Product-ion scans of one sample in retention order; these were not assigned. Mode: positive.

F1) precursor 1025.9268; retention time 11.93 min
ion 186.1423: 638
ion 226.9548: 899
ion 239.2402: 623
ion 294.9393: 667
ion 315.1223: 652
ion 334.9275: 681
ion 341.2895: 623
ion 358.3052: 580
ion 362.9170: 609
ion 383.2384: 667
ion 525.8214: 638
ion 538.1935: 855
ion 566.8978: 652
ion 585.4032: 594
ion 624.8962: 942
ion 660.3651: 609
ion 660.8105: 580
ion 700.3373: 797
ion 720.6154: 1000
ion 769.4104: 826
ion 776.9122: 594
ion 856.8185: 580
ion 876.4987: 725
ion 897.5870: 870
ion 898.6230: 739
ion 899.5950: 623
ion 901.6044: 623
ion 936.2530: 884

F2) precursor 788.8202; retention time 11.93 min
ion 107.9695: 52
ion 129.0540: 54
ion 158.9589: 46
ion 220.1743: 52
ion 249.0794: 46
ion 256.1820: 46
ion 362.8653: 46
ion 368.1374: 48
ion 447.9236: 49
ion 515.8879: 50
ion 518.8143: 53
ion 584.8738: 46
ion 618.6501: 43
ion 651.8787: 44
ion 702.5994: 56
ion 702.8511: 48
ion 718.5933: 52
ion 720.3764: 54
ion 720.6108: 1000
ion 721.6127: 433
ion 722.6132: 194
ion 723.6618: 60
ion 724.5049: 43
ion 751.6985: 53
ion 785.4926: 51
ion 785.5477: 64
ion 785.8442: 45
ion 786.4863: 93

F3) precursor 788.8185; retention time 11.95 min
ion 226.9475: 65
ion 317.9361: 34
ion 380.3843: 33
ion 720.6084: 1000
ion 721.6137: 301
ion 722.6163: 122
ion 723.6163: 35
ion 726.7603: 32
ion 743.5861: 33
ion 743.7163: 31
ion 785.5130: 74
ion 786.4971: 42
ion 786.5552: 35

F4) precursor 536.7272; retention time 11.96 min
ion 129.9857: 640
ion 142.9383: 368
ion 200.9480: 368
ion 226.9491: 1000
ion 256.2740: 553
ion 262.2487: 386
ion 265.9558: 702
ion 283.1712: 430
ion 284.2913: 395
ion 285.3315: 430
ion 300.9869: 474
ion 312.3203: 377
ion 320.8518: 395
ion 363.1681: 368
ion 372.1600: 342
ion 395.1622: 360
ion 401.9444: 588
ion 404.9397: 342
ion 453.8120: 351
ion 458.9380: 386
ion 485.2803: 500
ion 492.5524: 649
ion 497.3596: 544
ion 506.2959: 368
ion 533.5719: 912
ion 533.6375: 351
ion 534.3514: 395
ion 534.8278: 553

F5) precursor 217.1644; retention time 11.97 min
ion 175.1478: 307
ion 215.0794: 630
ion 215.1275: 1000

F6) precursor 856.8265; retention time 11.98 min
ion 150.1276: 61
ion 208.9494: 60
ion 209.0789: 65
ion 226.9510: 86
ion 252.8750: 56
ion 265.9606: 68
ion 294.9400: 62
ion 313.0356: 82
ion 315.2184: 66
ion 378.9125: 110
ion 426.2214: 61
ion 439.5089: 61
ion 441.2950: 60
ion 442.3038: 105
ion 453.1866: 68
ion 542.9131: 97
ion 543.9103: 58
ion 553.3005: 54
ion 565.8243: 57
ion 676.6278: 66
ion 696.1172: 77
ion 719.0009: 61
ion 720.6073: 1000
ion 721.6197: 495
ion 722.6210: 171
ion 812.6704: 66
ion 854.6277: 82
ion 854.7211: 60

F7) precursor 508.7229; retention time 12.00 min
ion 155.0654: 512
ion 155.0852: 500
ion 228.1373: 705
ion 243.1158: 557
ion 254.2822: 512
ion 256.2594: 671
ion 257.2573: 568
ion 259.1115: 455
ion 264.2707: 1000
ion 282.2787: 455
ion 287.1473: 614
ion 323.0455: 443
ion 391.1915: 489
ion 421.2414: 568
ion 424.1667: 477
ion 437.2260: 796
ion 438.2400: 545
ion 441.2988: 818
ion 453.3059: 523
ion 463.0885: 443
ion 471.0995: 443
ion 474.3959: 523
ion 505.3114: 489
ion 505.5098: 489
ion 505.8286: 477
ion 506.1598: 443
ion 506.3045: 477
ion 506.5373: 455

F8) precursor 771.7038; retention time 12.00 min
ion 108.0801: 165
ion 121.0632: 144
ion 158.9628: 144
ion 193.1930: 158
ion 213.1350: 144
ion 226.9504: 1000
ion 228.9584: 210
ion 259.1212: 175
ion 295.3096: 155
ion 362.9268: 203
ion 379.1882: 182
ion 430.9171: 622
ion 435.0702: 144
ion 498.8987: 299
ion 522.6073: 148
ion 537.8818: 144
ion 566.8811: 227
ion 567.8986: 203
ion 591.0901: 144
ion 634.8840: 182
ion 635.8768: 172
ion 701.3926: 168
ion 702.8851: 144
ion 709.8286: 144
ion 768.9223: 172
ion 769.4345: 172
ion 769.4814: 268
ion 769.6855: 144

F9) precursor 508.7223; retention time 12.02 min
ion 156.0728: 239
ion 209.1625: 264
ion 221.1355: 298
ion 229.2353: 254
ion 242.2911: 204
ion 252.2618: 482
ion 254.1424: 259
ion 254.2820: 224
ion 256.2979: 224
ion 264.2658: 1000
ion 265.9715: 199
ion 270.3129: 254
ion 294.9334: 204
ion 361.2802: 219
ion 373.1987: 229
ion 422.2262: 283
ion 428.1967: 204
ion 441.2540: 249
ion 441.3026: 244
ion 469.3460: 194
ion 471.7990: 199
ion 478.2690: 224
ion 492.4761: 806
ion 493.4811: 373
ion 505.3291: 438
ion 505.5426: 199
ion 506.4273: 229
ion 507.2081: 313

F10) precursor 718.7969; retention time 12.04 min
ion 112.1061: 500
ion 158.9631: 500
ion 185.1299: 570
ion 214.0882: 590
ion 226.9526: 490
ion 244.9956: 520
ion 269.0886: 560
ion 280.0934: 540
ion 301.2155: 610
ion 307.2678: 500
ion 315.2464: 560
ion 362.9179: 510
ion 373.3012: 1000
ion 425.7897: 500
ion 430.9241: 739
ion 447.8986: 880
ion 467.2755: 510
ion 566.8900: 730
ion 583.8859: 560
ion 686.3919: 510
ion 700.5801: 590
ion 701.5549: 680
ion 711.1525: 500
ion 716.1407: 500
ion 716.2126: 550
ion 716.4278: 760
ion 716.5856: 630
ion 716.8258: 640

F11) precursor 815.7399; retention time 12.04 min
ion 122.1006: 466
ion 137.1259: 682
ion 158.0223: 466
ion 158.9653: 500
ion 174.0251: 421
ion 217.1031: 614
ion 226.9499: 1000
ion 233.1434: 421
ion 236.9808: 432
ion 249.1802: 523
ion 263.1684: 489
ion 272.9766: 637
ion 273.0983: 466
ion 375.2880: 614
ion 401.2497: 637
ion 434.2560: 455
ion 436.8720: 466
ion 510.7839: 455
ion 541.7449: 432
ion 561.3789: 432
ion 566.8937: 512
ion 616.4012: 432
ion 634.9039: 443
ion 745.4224: 523
ion 812.7059: 432
ion 812.7632: 432
ion 812.8964: 500
ion 813.5301: 443

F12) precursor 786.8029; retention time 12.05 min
ion 108.0783: 38
ion 122.0952: 38
ion 139.1463: 37
ion 158.9599: 61
ion 161.0177: 43
ion 163.0743: 39
ion 201.1658: 34
ion 226.9519: 173
ion 232.9217: 38
ion 239.0835: 38
ion 252.8716: 41
ion 265.9710: 42
ion 283.2656: 37
ion 298.0229: 34
ion 379.9236: 47
ion 457.8401: 35
ion 494.5649: 42
ion 514.8770: 38
ion 561.3741: 39
ion 650.4390: 48
ion 651.8692: 54
ion 718.5938: 1000
ion 719.5984: 369
ion 720.0595: 36
ion 720.6045: 329
ion 721.6183: 113
ion 740.5764: 38
ion 744.6952: 35

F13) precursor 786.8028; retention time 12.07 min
ion 122.0964: 32
ion 200.9544: 43
ion 362.9322: 31
ion 718.5969: 1000
ion 719.5976: 531
ion 720.6036: 197
ion 721.6116: 46
ion 740.5662: 42

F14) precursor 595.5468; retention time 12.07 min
ion 142.0530: 627
ion 158.9648: 707
ion 177.1177: 693
ion 202.9931: 613
ion 243.1206: 733
ion 245.0956: 680
ion 254.2768: 560
ion 268.3030: 653
ion 274.1024: 693
ion 284.2950: 587
ion 294.9367: 747
ion 296.3427: 627
ion 322.9413: 573
ion 362.9393: 720
ion 443.3255: 560
ion 456.8664: 747
ion 459.1231: 533
ion 492.5511: 880
ion 518.4259: 547
ion 525.2845: 960
ion 526.2739: 920
ion 538.5908: 707
ion 539.5805: 627
ion 550.5848: 854
ion 564.8594: 667
ion 574.4088: 600
ion 593.1954: 640
ion 593.3615: 1000

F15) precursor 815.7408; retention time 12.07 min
ion 107.0765: 483
ion 122.0986: 1000
ion 136.1144: 655
ion 139.0573: 529
ion 226.9466: 770
ion 245.1112: 460
ion 270.9853: 460
ion 314.2302: 575
ion 324.8857: 483
ion 338.0195: 621
ion 345.2457: 471
ion 362.9286: 483
ion 367.2379: 448
ion 386.2483: 517
ion 416.2497: 460
ion 430.9168: 494
ion 432.2315: 460
ion 473.1697: 540
ion 533.3593: 632
ion 541.3058: 632
ion 541.9124: 552
ion 608.8870: 471
ion 624.0675: 483
ion 629.5569: 621
ion 636.3495: 563
ion 651.4449: 517
ion 685.3768: 586
ion 779.5007: 552

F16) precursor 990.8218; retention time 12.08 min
ion 123.1142: 74
ion 190.1298: 66
ion 226.9503: 191
ion 243.9414: 83
ion 254.9390: 80
ion 311.9384: 69
ion 341.2021: 77
ion 347.9720: 58
ion 353.0229: 69
ion 420.8943: 60
ion 430.9212: 111
ion 450.3195: 62
ion 483.7625: 71
ion 499.2180: 63
ion 572.5506: 60
ion 659.3349: 62
ion 665.2437: 60
ion 718.5974: 1000
ion 719.5991: 586
ion 719.8657: 77
ion 720.6019: 211
ion 721.6033: 68
ion 722.6014: 60
ion 770.8811: 69
ion 859.5408: 65
ion 927.6021: 100
ion 962.2031: 60
ion 988.7994: 62

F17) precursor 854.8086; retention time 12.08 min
ion 149.0545: 31
ion 240.2389: 31
ion 247.2058: 40
ion 271.0737: 38
ion 382.0484: 34
ion 441.2743: 31
ion 455.3155: 32
ion 553.1181: 34
ion 566.8803: 35
ion 577.3214: 37
ion 583.2405: 31
ion 586.5655: 31
ion 651.4337: 31
ion 664.3152: 36
ion 702.8582: 43
ion 717.3909: 45
ion 717.9825: 34
ion 718.5967: 1000
ion 719.5960: 526
ion 720.6031: 92
ion 721.6000: 90
ion 775.4509: 31
ion 785.3778: 33
ion 791.5120: 31
ion 816.5151: 34
ion 851.5349: 41
ion 851.7757: 37

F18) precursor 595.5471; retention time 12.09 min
ion 122.0941: 271
ion 130.1527: 303
ion 173.0737: 303
ion 198.0849: 290
ion 215.0881: 277
ion 253.0837: 277
ion 254.2925: 394
ion 256.2875: 303
ion 294.9433: 329
ion 299.3091: 290
ion 312.3283: 271
ion 313.2784: 303
ion 320.9169: 335
ion 349.1753: 348
ion 371.1715: 335
ion 401.2140: 297
ion 401.9317: 310
ion 430.9002: 303
ion 466.4847: 271
ion 482.5305: 310
ion 513.2243: 265
ion 525.2835: 1000
ion 551.5967: 348
ion 577.4260: 310
ion 578.4352: 265
ion 592.4294: 400
ion 592.5010: 271
ion 593.4048: 452

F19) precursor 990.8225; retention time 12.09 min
ion 150.1348: 67
ion 183.0770: 74
ion 226.9493: 119
ion 227.9715: 97
ion 265.9614: 76
ion 327.1235: 59
ion 332.2135: 67
ion 371.1102: 77
ion 373.3020: 65
ion 430.9077: 60
ion 469.9203: 62
ion 498.9020: 60
ion 515.3947: 60
ion 676.2704: 69
ion 678.5851: 60
ion 718.4191: 84
ion 718.5954: 1000
ion 719.4434: 67
ion 719.5994: 624
ion 720.5969: 106
ion 722.6110: 60
ion 786.7159: 62
ion 836.8450: 69
ion 863.9341: 67
ion 905.9125: 91
ion 914.0451: 65
ion 922.7397: 64
ion 987.6882: 86

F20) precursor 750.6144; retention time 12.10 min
ion 226.9478: 124
ion 243.0936: 41
ion 265.9679: 41
ion 292.9648: 46
ion 394.2938: 46
ion 488.1701: 42
ion 491.3051: 43
ion 520.2800: 47
ion 523.2277: 42
ion 564.9203: 56
ion 614.3088: 43
ion 618.4136: 45
ion 682.4935: 48
ion 683.4421: 64
ion 683.4919: 55
ion 693.3464: 110
ion 695.3556: 65
ion 709.3799: 1000
ion 709.5196: 45
ion 710.3834: 531
ion 711.2749: 43
ion 711.3810: 511
ion 712.3809: 258
ion 713.3886: 61
ion 746.8407: 68
ion 747.8516: 47
ion 748.4672: 44
ion 748.5937: 61

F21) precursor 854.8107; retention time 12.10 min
ion 158.9629: 33
ion 226.9527: 125
ion 243.9350: 37
ion 261.1390: 34
ion 283.2591: 35
ion 294.9398: 70
ion 319.9909: 44
ion 362.9266: 37
ion 430.9184: 38
ion 439.4961: 40
ion 444.8597: 36
ion 462.3257: 34
ion 498.8975: 57
ion 514.8934: 32
ion 517.3071: 39
ion 583.8902: 31
ion 587.4568: 39
ion 600.3202: 31
ion 657.3842: 33
ion 716.8361: 37
ion 718.5975: 1000
ion 719.6016: 424
ion 720.6048: 133
ion 721.6014: 65
ion 770.8970: 34
ion 787.5699: 41
ion 805.2002: 39
ion 852.6110: 54

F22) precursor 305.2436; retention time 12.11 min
ion 120.9921: 174
ion 124.9012: 194
ion 149.0217: 178
ion 156.9352: 150
ion 283.0763: 146
ion 303.1014: 1000
ion 303.1348: 451
ion 303.1920: 182
ion 303.2250: 178

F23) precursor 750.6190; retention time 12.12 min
ion 97.0682: 30
ion 158.9681: 31
ion 226.9477: 43
ion 286.9862: 36
ion 387.2518: 50
ion 430.9035: 38
ion 612.4911: 33
ion 653.3139: 36
ion 654.3223: 44
ion 683.4314: 43
ion 693.3448: 86
ion 694.3488: 51
ion 695.3431: 72
ion 709.2974: 33
ion 709.3798: 1000
ion 710.3840: 302
ion 711.3765: 318
ion 712.3763: 246
ion 713.3790: 117
ion 746.4465: 41
ion 746.8340: 44
ion 747.4539: 33
ion 747.5381: 40
ion 747.8491: 60

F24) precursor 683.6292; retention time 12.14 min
ion 158.9596: 462
ion 226.9489: 505
ion 226.9722: 637
ion 239.0989: 616
ion 270.2875: 484
ion 281.2097: 528
ion 282.2750: 472
ion 312.3101: 593
ion 315.1752: 484
ion 327.0760: 495
ion 338.2306: 484
ion 348.2492: 484
ion 362.9339: 495
ion 405.2585: 626
ion 410.1128: 505
ion 429.0936: 616
ion 613.3315: 1000
ion 614.3450: 704
ion 615.3267: 737
ion 615.4353: 604
ion 616.3883: 583
ion 618.4086: 604
ion 620.4356: 539
ion 634.8507: 472
ion 652.0706: 604
ion 667.4479: 495
ion 680.6245: 484
ion 681.3958: 704

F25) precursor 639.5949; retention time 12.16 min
ion 95.0878: 419
ion 132.9873: 350
ion 162.1304: 487
ion 226.9486: 1000
ion 235.1277: 359
ion 250.2578: 350
ion 265.9615: 496
ion 283.2601: 650
ion 303.1856: 795
ion 310.3502: 419
ion 311.2892: 538
ion 337.2313: 419
ion 375.1977: 376
ion 395.1840: 350
ion 413.3654: 385
ion 430.9197: 367
ion 469.9427: 444
ion 494.5658: 376
ion 553.3144: 598
ion 563.4743: 376
ion 567.3727: 470
ion 569.3270: 615
ion 600.3639: 367
ion 605.3614: 350
ion 631.4393: 350
ion 635.3250: 461
ion 636.4315: 436
ion 637.8953: 393

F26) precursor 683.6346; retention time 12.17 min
ion 119.0597: 625
ion 142.0671: 671
ion 158.9641: 477
ion 195.1467: 546
ion 226.9572: 489
ion 287.0206: 602
ion 288.2556: 580
ion 300.2859: 568
ion 309.0966: 512
ion 360.0193: 693
ion 379.9177: 568
ion 424.3103: 489
ion 429.0803: 534
ion 453.9161: 636
ion 470.2792: 500
ion 489.0592: 659
ion 495.5751: 614
ion 538.1209: 557
ion 613.3472: 591
ion 614.3729: 512
ion 639.3936: 489
ion 649.4039: 489
ion 670.5385: 523
ion 681.3799: 534
ion 681.4680: 1000
ion 681.5469: 841
ion 681.8015: 557
ion 683.6338: 591

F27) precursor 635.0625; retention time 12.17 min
ion 90.9755: 134
ion 143.9754: 121
ion 158.9633: 590
ion 159.1197: 166
ion 161.0959: 129
ion 226.9497: 810
ion 245.0727: 142
ion 265.9570: 123
ion 293.1779: 129
ion 294.9434: 177
ion 311.2962: 164
ion 355.1996: 158
ion 362.9255: 1000
ion 401.9431: 174
ion 430.9135: 860
ion 431.9138: 236
ion 449.2231: 172
ion 518.3308: 150
ion 558.5685: 134
ion 569.3076: 260
ion 570.3149: 123
ion 602.8869: 121
ion 617.4241: 156
ion 632.2630: 193
ion 632.4194: 137
ion 632.9151: 206
ion 633.4117: 185
ion 633.4608: 190

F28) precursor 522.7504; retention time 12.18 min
ion 108.0849: 633
ion 158.9667: 531
ion 183.9635: 469
ion 210.1181: 520
ion 238.2560: 480
ion 253.1366: 480
ion 271.3083: 490
ion 277.2393: 439
ion 280.2888: 439
ion 282.3157: 867
ion 283.1105: 469
ion 330.8352: 439
ion 345.1363: 449
ion 346.2461: 439
ion 350.0178: 561
ion 362.9283: 531
ion 369.2017: 480
ion 377.1615: 449
ion 485.2915: 510
ion 486.8004: 469
ion 503.3019: 480
ion 506.5131: 480
ion 514.8670: 449
ion 519.8205: 816
ion 520.3398: 612
ion 520.5536: 612
ion 520.5679: 561
ion 521.2173: 1000

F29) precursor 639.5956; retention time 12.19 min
ion 108.0797: 526
ion 124.0432: 603
ion 151.1140: 641
ion 173.0788: 577
ion 197.1168: 577
ion 256.2420: 513
ion 271.1477: 705
ion 281.2022: 628
ion 283.2593: 577
ion 301.2142: 539
ion 311.2939: 975
ion 333.9547: 577
ion 341.0898: 628
ion 371.1655: 577
ion 375.2050: 693
ion 387.1651: 731
ion 430.9187: 603
ion 437.9471: 667
ion 439.2095: 590
ion 478.5173: 539
ion 515.2689: 526
ion 558.5499: 718
ion 569.3132: 897
ion 569.3604: 513
ion 570.3026: 526
ion 604.9064: 693
ion 637.3892: 1000
ion 637.4036: 782

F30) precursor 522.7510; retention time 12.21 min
ion 130.1571: 435
ion 133.0881: 587
ion 165.0157: 554
ion 234.0302: 402
ion 241.2870: 532
ion 251.9065: 424
ion 252.8811: 478
ion 256.2732: 532
ion 256.2987: 402
ion 270.3138: 435
ion 271.2814: 543
ion 273.0999: 511
ion 282.8689: 424
ion 317.9134: 576
ion 321.8598: 543
ion 330.8706: 424
ion 387.2346: 446
ion 389.9094: 424
ion 422.2096: 446
ion 436.9847: 500
ion 445.8885: 543
ion 455.3099: 793
ion 456.2114: 413
ion 492.5669: 402
ion 493.5123: 500
ion 520.3478: 1000
ion 520.5544: 793
ion 520.8741: 500

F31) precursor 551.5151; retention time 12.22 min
ion 111.0407: 331
ion 121.1023: 358
ion 158.9638: 331
ion 160.9441: 324
ion 226.2522: 351
ion 243.1015: 358
ion 254.1373: 372
ion 254.2800: 291
ion 254.3054: 291
ion 256.2732: 345
ion 264.2686: 338
ion 268.3043: 291
ion 276.1564: 284
ion 294.9480: 331
ion 305.0551: 304
ion 326.1358: 372
ion 330.2448: 345
ion 400.9994: 297
ion 420.8942: 277
ion 455.2727: 493
ion 464.3900: 433
ion 464.5058: 304
ion 465.2214: 372
ion 480.4897: 318
ion 481.2618: 1000
ion 482.2677: 399
ion 520.5290: 284
ion 549.2476: 304

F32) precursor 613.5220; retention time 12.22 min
ion 107.0950: 567
ion 129.9847: 687
ion 135.0022: 687
ion 175.1471: 567
ion 226.9515: 597
ion 243.9380: 657
ion 320.2128: 627
ion 320.8611: 687
ion 345.1466: 597
ion 355.3076: 567
ion 377.2070: 567
ion 377.2688: 731
ion 381.0850: 627
ion 395.9119: 731
ion 461.0731: 731
ion 525.2333: 612
ion 526.2324: 791
ion 526.3054: 672
ion 527.1958: 582
ion 576.4022: 701
ion 578.8648: 701
ion 588.8983: 716
ion 609.7003: 582
ion 610.5608: 582
ion 610.6575: 836
ion 611.3787: 1000
ion 611.4898: 567
ion 611.9356: 582

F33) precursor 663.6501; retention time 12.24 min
ion 88.9801: 142
ion 132.9865: 159
ion 133.0852: 168
ion 158.9657: 156
ion 226.9509: 243
ion 266.9622: 133
ion 283.2625: 410
ion 290.9525: 142
ion 300.9949: 136
ion 311.2973: 555
ion 327.0842: 150
ion 362.9164: 150
ion 383.1328: 194
ion 396.2074: 136
ion 430.9095: 436
ion 439.2014: 520
ion 440.2102: 194
ion 440.2791: 191
ion 495.2642: 1000
ion 496.2609: 425
ion 516.7663: 133
ion 551.3272: 277
ion 594.3258: 133
ion 596.3647: 176
ion 607.3860: 260
ion 608.4051: 191
ion 628.3896: 139
ion 661.4834: 162

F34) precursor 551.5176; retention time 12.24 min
ion 130.1566: 404
ion 142.0568: 479
ion 158.9657: 468
ion 170.0547: 468
ion 226.9492: 479
ion 242.1739: 553
ion 251.1542: 479
ion 254.2802: 447
ion 281.0471: 457
ion 283.3130: 415
ion 284.3152: 574
ion 298.3119: 479
ion 337.1636: 425
ion 375.3068: 436
ion 377.2326: 436
ion 464.5176: 457
ion 466.2452: 415
ion 466.5388: 404
ion 469.1984: 415
ion 481.2545: 1000
ion 482.2589: 808
ion 505.5075: 447
ion 518.3369: 532
ion 535.3752: 425
ion 547.8538: 510
ion 548.3242: 500
ion 548.3568: 585
ion 549.3356: 606

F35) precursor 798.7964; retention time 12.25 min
ion 120.0794: 61
ion 121.0844: 53
ion 130.1612: 53
ion 134.1005: 60
ion 134.1201: 55
ion 136.1107: 1000
ion 137.1133: 116
ion 183.1187: 59
ion 213.0717: 59
ion 226.9541: 235
ion 256.9607: 89
ion 257.0723: 67
ion 292.9923: 52
ion 294.9367: 52
ion 365.1430: 56
ion 447.8889: 55
ion 455.3559: 53
ion 460.9153: 56
ion 463.2742: 55
ion 463.7796: 65
ion 466.3197: 67
ion 470.3541: 62
ion 566.8767: 53
ion 658.9314: 55
ion 685.4234: 84
ion 729.4821: 73
ion 755.3565: 73
ion 796.5643: 74

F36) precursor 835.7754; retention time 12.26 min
ion 90.9747: 39
ion 153.1001: 35
ion 158.1209: 40
ion 158.9625: 67
ion 171.0623: 57
ion 173.0762: 1000
ion 174.0804: 91
ion 174.1126: 34
ion 175.0800: 35
ion 176.1372: 73
ion 226.9499: 285
ion 253.0994: 34
ion 265.9545: 55
ion 362.9231: 107
ion 425.0403: 32
ion 430.9061: 65
ion 498.9012: 41
ion 554.3722: 37
ion 566.8962: 118
ion 634.8851: 44
ion 685.4315: 49
ion 698.9890: 33
ion 699.8204: 37
ion 702.8557: 75
ion 766.5782: 42
ion 767.5718: 37
ion 770.8383: 43
ion 771.4757: 50

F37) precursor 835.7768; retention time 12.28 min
ion 159.0032: 31
ion 171.1049: 37
ion 173.1203: 1000
ion 174.1247: 109
ion 227.0064: 152
ion 363.0136: 45
ion 431.0182: 50
ion 567.0321: 36
ion 635.0284: 68
ion 685.5951: 34
ion 703.0347: 90

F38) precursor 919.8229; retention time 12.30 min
ion 150.1683: 32
ion 159.0017: 42
ion 197.2338: 34
ion 227.0105: 85
ion 254.2717: 37
ion 255.2484: 50
ion 257.1633: 1000
ion 258.1675: 186
ion 259.1469: 165
ion 259.1744: 65
ion 261.1936: 297
ion 262.2001: 31
ion 270.0669: 35
ion 271.0440: 34
ion 301.2656: 32
ion 312.1132: 34
ion 363.0157: 34
ion 431.0350: 32
ion 441.0565: 35
ion 499.0243: 34
ion 507.9520: 37
ion 650.6149: 35
ion 686.7018: 36
ion 735.7067: 32
ion 781.1360: 38
ion 788.6899: 34
ion 853.9207: 36
ion 917.8143: 35

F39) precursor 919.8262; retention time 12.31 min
ion 107.1248: 36
ion 150.1656: 40
ion 227.0057: 87
ion 243.9889: 43
ion 253.2315: 39
ion 257.1253: 53
ion 257.1613: 1000
ion 258.1650: 215
ion 258.2121: 41
ion 259.1407: 77
ion 259.1799: 78
ion 259.2099: 37
ion 260.1847: 54
ion 261.1916: 200
ion 262.1463: 53
ion 262.1830: 38
ion 269.0046: 37
ion 270.0500: 43
ion 310.9921: 40
ion 315.1855: 45
ion 330.3167: 46
ion 585.5288: 37
ion 662.5855: 41
ion 685.6069: 86
ion 686.5914: 49
ion 787.8854: 43
ion 916.8230: 81
ion 917.8281: 41

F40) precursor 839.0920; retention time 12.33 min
ion 173.0768: 1000
ion 174.0808: 203
ion 224.0947: 78
ion 226.9497: 901
ion 227.9533: 60
ion 243.9408: 63
ion 256.9945: 68
ion 265.9657: 159
ion 289.0909: 69
ion 289.9575: 60
ion 305.1880: 60
ion 362.9186: 109
ion 406.2803: 72
ion 430.9115: 162
ion 432.9104: 100
ion 456.8302: 62
ion 498.8961: 109
ion 499.9066: 75
ion 559.4140: 62
ion 566.8864: 166
ion 591.3872: 63
ion 671.4075: 63
ion 702.8600: 113
ion 770.8595: 64
ion 771.4843: 87
ion 773.6517: 63
ion 836.0962: 63
ion 837.5594: 85

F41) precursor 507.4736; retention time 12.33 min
ion 98.0310: 220
ion 121.0575: 266
ion 211.1380: 226
ion 232.9823: 260
ion 233.0491: 260
ion 282.3086: 283
ion 287.1355: 266
ion 300.9934: 271
ion 327.1938: 232
ion 345.1917: 243
ion 381.1692: 288
ion 421.2090: 254
ion 437.2215: 1000
ion 438.2252: 305
ion 439.2433: 203
ion 441.2942: 378
ion 441.7561: 305
ion 442.2664: 209
ion 454.4880: 220
ion 455.3239: 209
ion 460.1980: 243
ion 466.5064: 220
ion 492.5273: 209
ion 504.2786: 232
ion 504.8253: 215
ion 505.1293: 237
ion 505.1696: 220
ion 505.2553: 209

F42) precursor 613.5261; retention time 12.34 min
ion 149.0430: 527
ion 218.9952: 406
ion 226.9451: 1000
ion 226.9811: 439
ion 242.9319: 538
ion 282.3045: 395
ion 283.2597: 429
ion 302.8534: 418
ion 303.2170: 505
ion 310.3188: 462
ion 312.0245: 450
ion 346.0979: 406
ion 357.2348: 385
ion 390.0672: 472
ion 441.2974: 494
ion 480.2938: 472
ion 481.2494: 429
ion 503.1369: 516
ion 525.2333: 450
ion 543.5380: 462
ion 551.4381: 462
ion 610.6976: 418
ion 611.1795: 472
ion 611.3403: 857
ion 611.4553: 835
ion 611.7453: 418
ion 611.8702: 549
ion 611.9127: 549

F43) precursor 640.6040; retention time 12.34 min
ion 108.0798: 389
ion 129.9836: 345
ion 134.9987: 317
ion 135.0149: 367
ion 175.9602: 360
ion 227.1190: 302
ion 273.0976: 338
ion 282.3146: 309
ion 283.2590: 576
ion 310.2803: 309
ion 311.2859: 460
ion 362.9281: 396
ion 369.0447: 302
ion 369.3162: 353
ion 434.0330: 389
ion 441.3547: 367
ion 451.3377: 374
ion 520.5775: 331
ion 553.3171: 324
ion 560.5393: 331
ion 567.3383: 317
ion 569.3043: 1000
ion 570.4893: 309
ion 571.3212: 389
ion 604.5573: 317
ion 637.3758: 554
ion 637.4133: 345
ion 638.7192: 338

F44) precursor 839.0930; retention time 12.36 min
ion 158.9638: 275
ion 172.9787: 94
ion 173.0772: 805
ion 174.0836: 242
ion 175.1204: 86
ion 181.1028: 107
ion 207.1716: 111
ion 226.9515: 1000
ion 228.9564: 96
ion 231.0777: 86
ion 265.9666: 90
ion 268.9594: 117
ion 269.1585: 96
ion 294.9433: 150
ion 301.1061: 105
ion 362.9245: 474
ion 430.9088: 209
ion 432.9219: 125
ion 537.9318: 152
ion 566.8872: 269
ion 567.9018: 88
ion 568.9026: 133
ion 634.8798: 99
ion 702.8655: 575
ion 770.7603: 88
ion 770.8532: 140
ion 835.5890: 90
ion 837.4827: 119

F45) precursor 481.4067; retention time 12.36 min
ion 125.1332: 313
ion 141.1196: 267
ion 149.0247: 267
ion 172.1110: 287
ion 243.9415: 413
ion 254.2829: 267
ion 321.0853: 233
ion 342.2102: 300
ion 373.1101: 300
ion 375.1949: 187
ion 439.2914: 300
ion 441.2493: 233
ion 441.3024: 1000
ion 442.3026: 300
ion 453.4739: 280
ion 478.2189: 327
ion 478.2675: 240
ion 478.3067: 240
ion 479.2316: 287

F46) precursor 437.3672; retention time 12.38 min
ion 165.0143: 479
ion 233.0900: 649
ion 236.9882: 585
ion 261.1464: 394
ion 294.1619: 447
ion 300.9632: 1000
ion 301.0608: 372
ion 346.7221: 585
ion 350.2692: 457
ion 357.8427: 383
ion 367.2032: 553
ion 372.1609: 585
ion 373.2556: 638
ion 406.2226: 383
ion 419.2172: 404
ion 434.2387: 543
ion 435.2807: 649

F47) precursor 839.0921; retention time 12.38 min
ion 129.9843: 146
ion 158.9620: 124
ion 173.0778: 299
ion 174.0845: 118
ion 217.1016: 104
ion 226.9504: 1000
ion 265.9655: 198
ion 271.9825: 104
ion 289.2110: 100
ion 300.9642: 82
ion 331.1883: 98
ion 362.9265: 295
ion 401.2892: 82
ion 429.1747: 88
ion 430.9137: 283
ion 462.8722: 80
ion 498.8991: 158
ion 519.3844: 86
ion 566.8857: 549
ion 585.4460: 90
ion 634.8699: 180
ion 697.4413: 86
ion 701.9674: 92
ion 702.8649: 397
ion 770.8489: 186
ion 771.4847: 357
ion 835.4932: 124
ion 837.4769: 138

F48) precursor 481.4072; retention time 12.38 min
ion 199.0928: 427
ion 226.9495: 350
ion 232.1371: 641
ion 239.1617: 495
ion 242.9240: 388
ion 271.9825: 466
ion 284.1814: 515
ion 315.1586: 534
ion 346.9482: 340
ion 414.2377: 476
ion 438.2197: 447
ion 441.2889: 1000
ion 442.3035: 388
ion 442.9932: 388
ion 443.3241: 524
ion 463.5027: 340
ion 478.2190: 379
ion 479.2507: 854

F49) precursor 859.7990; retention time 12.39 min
ion 122.1069: 377
ion 135.0042: 348
ion 158.9624: 957
ion 165.0255: 420
ion 181.1213: 326
ion 201.0690: 1000
ion 214.1246: 341
ion 216.9286: 500
ion 226.9523: 449
ion 243.9391: 297
ion 265.9633: 623
ion 283.1192: 304
ion 305.9446: 304
ion 338.3450: 362
ion 339.1140: 384
ion 362.9265: 333
ion 399.2432: 377
ion 435.7160: 341
ion 437.1500: 333
ion 441.2907: 602
ion 483.2575: 297
ion 494.5556: 319
ion 498.9072: 341
ion 546.3884: 413
ion 613.3494: 362
ion 661.8040: 304
ion 722.0455: 304
ion 723.5218: 304

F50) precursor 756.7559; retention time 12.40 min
ion 173.1506: 215
ion 204.9173: 206
ion 226.9489: 196
ion 255.1263: 234
ion 266.0035: 234
ion 267.9638: 196
ion 326.1553: 287
ion 346.9062: 201
ion 362.9062: 234
ion 362.9669: 196
ion 385.1561: 210
ion 401.9457: 196
ion 499.4364: 206
ion 537.9180: 201
ion 572.5026: 187
ion 617.4882: 244
ion 685.4373: 249
ion 686.4432: 206
ion 694.5309: 187
ion 711.3828: 450
ion 712.3753: 942
ion 713.3887: 230
ion 717.9747: 187
ion 720.5947: 196
ion 752.5431: 320
ion 753.5382: 1000
ion 754.4584: 201
ion 755.0364: 201

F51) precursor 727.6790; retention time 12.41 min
ion 89.9510: 74
ion 158.9629: 61
ion 185.1593: 57
ion 191.0258: 60
ion 216.9220: 58
ion 219.1224: 77
ion 226.9504: 125
ion 243.9351: 62
ion 253.0648: 68
ion 274.1382: 68
ion 277.2369: 65
ion 311.1824: 74
ion 322.3112: 66
ion 422.8695: 60
ion 463.2388: 61
ion 537.9134: 62
ion 573.1312: 73
ion 657.3688: 84
ion 657.4393: 68
ion 663.5035: 62
ion 664.4520: 97
ion 683.4385: 58
ion 685.4303: 1000
ion 686.4357: 512
ion 687.4312: 138
ion 691.4146: 77
ion 725.4114: 68
ion 725.4517: 58

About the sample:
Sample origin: Cyanobacteria
Acquired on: maXis
Study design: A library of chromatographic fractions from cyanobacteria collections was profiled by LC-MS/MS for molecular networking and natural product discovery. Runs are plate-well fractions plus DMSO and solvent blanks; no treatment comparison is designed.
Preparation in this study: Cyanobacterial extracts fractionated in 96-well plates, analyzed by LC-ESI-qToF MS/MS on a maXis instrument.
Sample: method: LC-ESI-qToF MS/MS, maXis
Title: Cyanobacteria
Repository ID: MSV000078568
